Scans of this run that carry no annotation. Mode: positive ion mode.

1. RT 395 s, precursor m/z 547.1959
top (> 70 %) | 337.1078
high (30–70 %) | 338.1061
mid (10–30 %) | 233.0771
low (≤ 10 %) | 133.9715, 160.9852, 225.9715, 337.0012, 339.0746, 339.1108, 365.1348

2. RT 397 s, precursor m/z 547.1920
top (> 70 %) | 337.1032
mid (10–30 %) | 233.0738, 338.1067
low (≤ 10 %) | 235.0894, 260.1103, 308.7930, 337.0227, 337.1885

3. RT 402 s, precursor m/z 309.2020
top (> 70 %) | 309.1982
mid (10–30 %) | 181.0838, 205.1172, 239.1042, 254.1996, 286.0685, 291.1714, 293.2589, 307.0682, 307.2180

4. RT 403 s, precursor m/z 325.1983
top (> 70 %) | 325.2018
high (30–70 %) | 284.2455
mid (10–30 %) | 284.3008, 285.1334, 307.2110
low (≤ 10 %) | 191.9791

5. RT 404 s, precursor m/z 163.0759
top (> 70 %) | 163.0760
mid (10–30 %) | 105.0339

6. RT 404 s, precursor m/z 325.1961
top (> 70 %) | 325.1932
mid (10–30 %) | 125.0982, 128.1062, 147.0598, 181.1585, 269.1255, 285.2702, 303.2652
low (≤ 10 %) | 265.2599, 285.2281

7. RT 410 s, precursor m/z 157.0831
top (> 70 %) | 157.0828
mid (10–30 %) | 87.0957

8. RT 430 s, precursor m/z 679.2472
top (> 70 %) | 365.1332
high (30–70 %) | 337.1035
mid (10–30 %) | 338.1096, 366.1398
low (≤ 10 %) | 339.1145, 367.1361

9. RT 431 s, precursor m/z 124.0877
top (> 70 %) | 124.0884
mid (10–30 %) | 96.0455, 107.0573

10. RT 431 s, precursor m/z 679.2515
top (> 70 %) | 365.1329
high (30–70 %) | 337.1034
mid (10–30 %) | 366.1370
low (≤ 10 %) | 338.0765, 338.1133

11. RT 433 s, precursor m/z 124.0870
top (> 70 %) | 124.0866
mid (10–30 %) | 124.0396

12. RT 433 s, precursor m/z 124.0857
top (> 70 %) | 124.0870
low (≤ 10 %) | 114.9636, 117.9622

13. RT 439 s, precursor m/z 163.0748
top (> 70 %) | 163.0726
high (30–70 %) | 105.0369
low (≤ 10 %) | 138.2823, 143.3485

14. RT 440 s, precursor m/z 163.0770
top (> 70 %) | 105.0297

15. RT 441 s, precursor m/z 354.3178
top (> 70 %) | 331.2990, 354.3166
mid (10–30 %) | 313.2936, 332.3007, 349.3183
low (≤ 10 %) | 95.0167, 99.0618, 115.0125, 117.0748, 314.2985

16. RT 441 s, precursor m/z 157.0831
top (> 70 %) | 157.0839
mid (10–30 %) | 157.1376

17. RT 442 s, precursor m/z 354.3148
top (> 70 %) | 331.3012, 354.3144
mid (10–30 %) | 313.2924, 332.2958, 333.3041
low (≤ 10 %) | 95.0150, 99.0643, 100.0618, 117.0695, 332.2134

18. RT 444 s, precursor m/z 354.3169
top (> 70 %) | 331.3026, 354.3148
mid (10–30 %) | 313.2941, 332.3007
low (≤ 10 %) | 93.0368, 117.0760, 129.0800, 147.0846, 153.1685, 333.3131

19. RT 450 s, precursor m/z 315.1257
top (> 70 %) | 149.0578
high (30–70 %) | 105.0332
mid (10–30 %) | 150.0564
low (≤ 10 %) | 198.8594, 230.1487, 240.9868, 255.0909

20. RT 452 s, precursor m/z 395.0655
top (> 70 %) | 337.1017
high (30–70 %) | 338.1184
mid (10–30 %) | 353.2744, 393.2306
low (≤ 10 %) | 353.9010

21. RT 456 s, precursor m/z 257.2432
top (> 70 %) | 257.2472
mid (10–30 %) | 157.1116, 224.0968

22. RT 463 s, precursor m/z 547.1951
top (> 70 %) | 337.1031
mid (10–30 %) | 233.0753, 338.1060, 339.1012
low (≤ 10 %) | 122.9728, 195.0509, 213.1475, 316.7743, 338.0287, 501.3550

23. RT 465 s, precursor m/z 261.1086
top (> 70 %) | 261.1058
low (≤ 10 %) | 173.0972

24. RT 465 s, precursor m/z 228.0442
top (> 70 %) | 228.0442
low (≤ 10 %) | 97.1064, 109.1048, 149.0532, 157.0548

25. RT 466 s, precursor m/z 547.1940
top (> 70 %) | 337.1067
mid (10–30 %) | 233.0789, 338.1087
low (≤ 10 %) | 181.0867, 218.0978, 234.0699, 262.0882, 339.1210, 407.3607, 531.3257

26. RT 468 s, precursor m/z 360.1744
top (> 70 %) | 163.0741
mid (10–30 %) | 105.0326, 164.0762, 267.2689, 341.2846, 341.3136
low (≤ 10 %) | 85.1043, 106.0417, 267.2131, 343.1237

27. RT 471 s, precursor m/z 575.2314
top (> 70 %) | 365.1355
high (30–70 %) | 261.0977, 337.0996
mid (10–30 %) | 337.0654, 338.0863, 366.0973, 366.1257
low (≤ 10 %) | 241.0614, 339.0930, 363.1743

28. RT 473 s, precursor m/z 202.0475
top (> 70 %) | 119.0106, 182.9419
high (30–70 %) | 159.9620

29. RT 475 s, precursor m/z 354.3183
top (> 70 %) | 331.3012, 354.3156
mid (10–30 %) | 313.2904, 332.3027
low (≤ 10 %) | 131.0931, 147.0837, 314.2854, 331.2298, 333.3117, 349.3007

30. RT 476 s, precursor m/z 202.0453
top (> 70 %) | 137.9683
high (30–70 %) | 159.3368

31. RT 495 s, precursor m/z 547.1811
top (> 70 %) | 337.1060
high (30–70 %) | 338.1068
mid (10–30 %) | 233.0751, 338.0581
low (≤ 10 %) | 129.0548, 183.1764, 262.1033, 314.2917, 333.2748, 544.2258

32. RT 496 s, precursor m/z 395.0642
top (> 70 %) | 337.0987
mid (10–30 %) | 296.0288, 337.0605, 338.0370, 338.0821, 338.1108, 350.1061, 353.2748, 365.9977, 377.3181

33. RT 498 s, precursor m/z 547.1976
top (> 70 %) | 337.1052
mid (10–30 %) | 233.0849, 338.1072
low (≤ 10 %) | 185.8915, 337.0453, 339.0963, 365.1454, 432.1439, 447.2823, 544.5159

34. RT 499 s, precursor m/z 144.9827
top (> 70 %) | 121.9688, 144.9796
mid (10–30 %) | 121.9477, 131.9639, 133.9696

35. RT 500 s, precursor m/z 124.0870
top (> 70 %) | 124.0858
low (≤ 10 %) | 95.5958, 118.1892, 121.4716

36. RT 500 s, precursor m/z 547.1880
top (> 70 %) | 337.1019
high (30–70 %) | 338.1115
mid (10–30 %) | 163.0493, 233.0572, 235.1036, 278.1213, 338.0812, 339.1059, 429.2925, 505.0191

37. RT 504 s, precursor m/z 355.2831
top (> 70 %) | 85.1039, 239.0894, 331.3043
high (30–70 %) | 239.2390, 261.2186, 288.9549, 314.2949, 315.2916, 332.2928, 352.9897

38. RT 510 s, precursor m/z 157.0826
top (> 70 %) | 157.0826
mid (10–30 %) | 157.0543
low (≤ 10 %) | 156.1566, 156.1722

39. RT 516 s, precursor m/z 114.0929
top (> 70 %) | 101.5145

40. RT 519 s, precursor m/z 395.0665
top (> 70 %) | 337.1077
high (30–70 %) | 337.0663
mid (10–30 %) | 183.2084, 212.0998, 215.1451, 338.1133, 349.1858, 377.3205, 393.2005, 393.3160

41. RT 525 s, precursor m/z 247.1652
top (> 70 %) | 124.0839
mid (10–30 %) | 125.0799, 165.1147, 169.1228
low (≤ 10 %) | 80.9415, 123.8420, 125.0957, 206.1211, 206.1378, 211.1400

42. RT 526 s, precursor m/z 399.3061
top (> 70 %) | 399.3040
high (30–70 %) | 337.1002
mid (10–30 %) | 127.1432, 199.1046, 201.0154, 273.2026, 397.2490, 397.3302
low (≤ 10 %) | 239.0855, 397.2072

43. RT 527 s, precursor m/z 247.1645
top (> 70 %) | 124.0858
high (30–70 %) | 247.1630
mid (10–30 %) | 124.0566, 125.0740, 165.1090, 189.1082, 191.1057, 203.0436, 206.1118, 206.1458

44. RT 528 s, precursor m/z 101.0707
top (> 70 %) | 101.0732
mid (10–30 %) | 100.0699, 100.1106, 101.0561

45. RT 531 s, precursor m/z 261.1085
top (> 70 %) | 261.1098
low (≤ 10 %) | 219.0932, 227.1636, 231.0907, 235.0749

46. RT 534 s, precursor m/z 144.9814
top (> 70 %) | 121.9628, 144.9811
mid (10–30 %) | 123.9606
low (≤ 10 %) | 131.9487

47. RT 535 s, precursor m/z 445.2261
top (> 70 %) | 315.0970, 333.1047
high (30–70 %) | 132.0975, 233.0597, 316.0853, 343.1708, 389.1506, 389.1898, 443.2551
mid (10–30 %) | 443.3534

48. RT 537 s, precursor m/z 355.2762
top (> 70 %) | 355.2788
low (≤ 10 %) | 179.0720, 319.0572, 331.3192, 332.2968

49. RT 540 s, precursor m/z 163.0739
top (> 70 %) | 105.0202

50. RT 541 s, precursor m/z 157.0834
top (> 70 %) | 157.0812

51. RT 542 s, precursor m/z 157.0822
top (> 70 %) | 157.0826
low (≤ 10 %) | 128.0516, 140.0770

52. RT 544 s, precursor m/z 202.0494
top (> 70 %) | 177.9544
high (30–70 %) | 151.1095, 155.9580

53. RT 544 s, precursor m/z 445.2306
top (> 70 %) | 443.3298
high (30–70 %) | 149.0490, 159.0207, 277.0892, 315.0875, 389.1777, 443.2687, 443.3916
mid (10–30 %) | 233.0733, 425.1858

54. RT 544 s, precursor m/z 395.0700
top (> 70 %) | 337.0951
high (30–70 %) | 392.2744, 393.1921
mid (10–30 %) | 80.9457, 185.1540, 230.0636, 253.1286, 261.2387, 349.1814, 377.2977

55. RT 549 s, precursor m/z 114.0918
top (> 70 %) | 77.0511

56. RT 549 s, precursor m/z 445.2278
top (> 70 %) | 445.2244
high (30–70 %) | 443.3322
mid (10–30 %) | 259.0147, 274.1091, 334.0919
low (≤ 10 %) | 233.0693, 389.1756, 438.9397, 443.1969, 443.2220

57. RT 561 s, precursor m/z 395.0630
top (> 70 %) | 337.0771, 337.1047
high (30–70 %) | 338.1043, 377.3239
mid (10–30 %) | 114.0825, 133.0867, 195.1059, 267.1582, 313.2147, 393.3241

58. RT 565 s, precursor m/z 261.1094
top (> 70 %) | 261.1109
mid (10–30 %) | 208.0792, 235.0792, 245.1264
low (≤ 10 %) | 98.9619, 177.0575, 178.0285, 207.0844, 219.0809

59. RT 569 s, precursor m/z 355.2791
top (> 70 %) | 263.0815, 279.2339, 296.2924, 338.2713
high (30–70 %) | 211.0821, 212.9888, 222.0483, 353.1776, 353.2345
mid (10–30 %) | 138.9722

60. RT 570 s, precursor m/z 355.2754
top (> 70 %) | 90.9257, 313.3062
high (30–70 %) | 279.1498, 338.3555

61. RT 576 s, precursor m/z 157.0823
top (> 70 %) | 157.0850
mid (10–30 %) | 115.9639

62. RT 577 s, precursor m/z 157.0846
top (> 70 %) | 157.0831
low (≤ 10 %) | 133.9730, 138.0873

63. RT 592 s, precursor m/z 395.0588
top (> 70 %) | 337.1037
mid (10–30 %) | 89.0597, 133.1008, 134.1109, 196.1174, 333.2944, 338.0000, 377.2979
low (≤ 10 %) | 338.1150, 393.3494

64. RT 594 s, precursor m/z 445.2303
top (> 70 %) | 177.0277, 333.1073, 338.1134, 344.1820, 375.1976, 443.3080
high (30–70 %) | 259.0901, 316.0677, 389.1702, 411.3405

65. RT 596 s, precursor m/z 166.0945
top (> 70 %) | 124.0850
high (30–70 %) | 108.0462
mid (10–30 %) | 107.0607, 125.0880, 149.0846
low (≤ 10 %) | 124.0355

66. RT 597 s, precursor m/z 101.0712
top (> 70 %) | 101.0706
high (30–70 %) | 89.0009
mid (10–30 %) | 88.0003, 90.9372, 91.9459, 97.0208, 98.9499

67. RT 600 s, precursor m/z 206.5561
top (> 70 %) | 105.0326, 162.0094
high (30–70 %) | 84.9614, 125.9611, 143.9964, 158.9323, 164.9697
mid (10–30 %) | 165.0342, 165.1139, 179.0067

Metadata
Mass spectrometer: maXis
Sample: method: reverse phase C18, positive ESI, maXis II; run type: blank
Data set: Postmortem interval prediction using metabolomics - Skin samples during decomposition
